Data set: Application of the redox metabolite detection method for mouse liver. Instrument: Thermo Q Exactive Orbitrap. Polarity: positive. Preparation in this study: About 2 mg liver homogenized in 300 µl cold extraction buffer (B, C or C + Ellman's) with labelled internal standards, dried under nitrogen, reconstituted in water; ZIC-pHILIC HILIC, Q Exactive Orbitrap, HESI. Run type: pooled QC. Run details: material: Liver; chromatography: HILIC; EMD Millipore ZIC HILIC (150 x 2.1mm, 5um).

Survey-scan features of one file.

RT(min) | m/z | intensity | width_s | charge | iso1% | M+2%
0.12 | 236.113 | 3.7e4 | 17 | - | - | -
0.17 | 151.012 | 2.9e4 | 50 | - | - | -
0.17 | 284.163 | 2.4e4 | 15 | - | - | -
0.19 | 665.464 | 2.8e4 | 12 | - | - | -
0.24 | 346.310 | 4.4e4 | 30 | - | - | -
0.24 | 612.181 | 3.5e4 | 42 | - | - | -
0.24 | 131.086 | 3.0e4 | 24 | - | - | -
0.27 | 79.021 | 3.5e4 | 30 | - | - | -
0.29 | 81.045 | 3.8e4 | 20 | - | - | -
0.29 | 516.390 | 3.6e4 | 8 | - | - | -
0.32 | 74.103 | 8.4e4 | 14 | - | - | -
0.32 | 427.213 | 3.0e4 | 15 | - | - | -
0.32 | 366.321 | 3.0e4 | 8 | - | - | -
0.32 | 382.316 | 2.9e4 | 9 | - | - | -
0.32 | 392.168 | 2.5e4 | 17 | - | - | -
0.32 | 111.055 | 2.2e4 | 12 | - | - | -
0.34 | 480.234 | 4.3e4 | 87 | - | - | -
0.34 | 128.143 | 3.2e4 | 51 | - | - | -
0.34 | 428.337 | 2.9e4 | 35 | - | - | -
0.34 | 278.269 | 2.8e4 | 21 | - | - | -
0.37 | 238.200 | 3.0e4 | 14 | - | - | -
0.37 | 312.228 | 2.9e4 | 27 | - | - | -
0.39 | 139.075 | 3.6e4 | 83 | - | - | -
0.39 | 185.117 | 2.8e4 | 24 | - | - | -
0.42 | 116.071 | 3.4e4 | 17 | - | - | -
0.42 | 138.055 | 2.4e4 | 11 | - | - | -
0.44 | 74.114 | 1.0e5 | 11 | - | - | -
0.44 | 296.243 | 3.5e4 | 15 | - | - | -
0.44 | 181.122 | 2.6e4 | 18 | - | - | -
0.44 | 279.180 | 2.6e4 | 23 | - | - | -
0.47 | 74.105 | 4.2e4 | 11 | - | - | -
0.47 | 309.227 | 4.1e4 | 95 | - | - | -
0.47 | 839.785 | 3.6e4 | 27 | - | - | -
0.47 | 394.238 | 2.8e4 | 12 | - | - | -
0.47 | 256.175 | 2.3e4 | 11 | - | - | -
0.49 | 96.044 | 3.0e4 | 14 | - | - | -
0.49 | 145.142 | 2.8e4 | 20 | - | - | -
0.49 | 252.159 | 2.1e4 | 14 | - | - | -
0.52 | 710.627 | 3.3e4 | 84 | - | - | -
0.52 | 195.088 | 2.8e4 | 26 | - | - | -
0.52 | 417.040 | 2.5e4 | 14 | - | - | -
0.52 | 927.816 | 2.4e4 | 11 | - | - | -
0.52 | 205.137 | 2.4e4 | 23 | - | - | -
0.54 | 738.659 | 3.6e4 | 30 | - | - | -
0.54 | 173.154 | 3.0e4 | 81 | - | - | -
0.54 | 220.199 | 3.0e4 | 6 | - | - | -
0.54 | 308.279 | 3.0e4 | 12 | - | - | -
0.57 | 811.756 | 4.1e4 | 98 | - | - | -
0.57 | 233.174 | 4.1e4 | 84 | - | - | -
0.57 | 122.060 | 3.5e4 | 53 | - | - | -
0.57 | 758.220 | 3.4e4 | 56 | - | - | -
0.57 | 220.177 | 2.6e4 | 32 | - | - | -
0.57 | 141.066 | 2.4e4 | 14 | - | - | -
0.57 | 155.047 | 2.3e4 | 24 | - | - | -
0.57 | 150.128 | 2.2e4 | 17 | - | - | -
0.59 | 332.005 | 3.7e4 | 20 | - | - | -
0.59 | 872.767 | 3.0e4 | 60 | - | - | -
0.59 | 78.956 | 2.6e4 | 14 | - | - | -
0.62 | 445.332 | 2.8e4 | 32 | - | - | -
0.62 | 319.284 | 2.1e4 | 17 | - | - | -
0.64 | 741.678 | 2.3e4 | 24 | - | - | -
0.67 | 163.079 | 3.4e4 | 17 | - | - | -
0.67 | 126.091 | 3.0e4 | 20 | - | - | -
0.67 | 136.076 | 2.8e4 | 36 | - | - | -
0.67 | 392.167 | 2.7e4 | 17 | - | - | -
0.67 | 165.091 | 2.5e4 | 9 | - | - | -
0.69 | 291.253 | 3.1e4 | 83 | - | - | -
0.69 | 477.325 | 2.3e4 | 18 | - | - | -
0.72 | 225.196 | 3.6e4 | 66 | - | - | -
0.72 | 713.647 | 3.4e4 | 21 | - | - | -
0.72 | 891.817 | 3.0e4 | 42 | - | - | -
0.72 | 752.513 | 2.7e4 | 17 | - | - | -
0.72 | 146.165 | 2.4e4 | 12 | - | - | -
0.72 | 275.258 | 2.2e4 | 15 | - | - | -
0.74 | 685.615 | 4.1e4 | 87 | - | - | -
0.74 | 296.243 | 3.2e4 | 45 | - | - | -
0.74 | 290.884 | 2.5e4 | 20 | - | - | -
0.74 | 754.689 | 2.5e4 | 18 | - | - | -
0.74 | 278.268 | 2.4e4 | 12 | - | - | -
0.77 | 432.237 | 3.6e4 | 80 | - | - | -
0.77 | 235.180 | 2.9e4 | 47 | - | - | -
0.77 | 130.154 | 2.5e4 | 51 | - | - | -
0.77 | 88.112 | 2.4e4 | 14 | - | - | -
0.79 | 183.102 | 3.2e4 | 42 | - | - | -
0.79 | 284.206 | 3.1e4 | 8 | - | - | -
0.79 | 96.044 | 2.5e4 | 15 | - | - | -
0.82 | 898.784 | 3.3e4 | 9 | - | - | -
0.82 | 450.369 | 3.1e4 | 30 | - | - | -
0.84 | 317.149 | 3.7e4 | 51 | - | - | -
0.84 | 273.253 | 3.1e4 | 74 | - | - | -
0.84 | 280.162 | 2.6e4 | 14 | - | - | -
0.84 | 406.279 | 2.5e4 | 12 | - | - | -
0.84 | 215.103 | 2.3e4 | 14 | - | - | -
0.87 | 958.876 | 2.7e4 | 24 | - | - | -
0.87 | 535.265 | 2.5e4 | 20 | - | - | -
0.89 | 489.304 | 3.5e4 | 29 | - | - | -
0.89 | 333.299 | 2.5e4 | 15 | - | - | -
0.89 | 252.217 | 2.4e4 | 12 | - | - | -
0.89 | 116.071 | 2.3e4 | 14 | - | - | -
0.92 | 422.337 | 3.1e4 | 32 | - | - | -
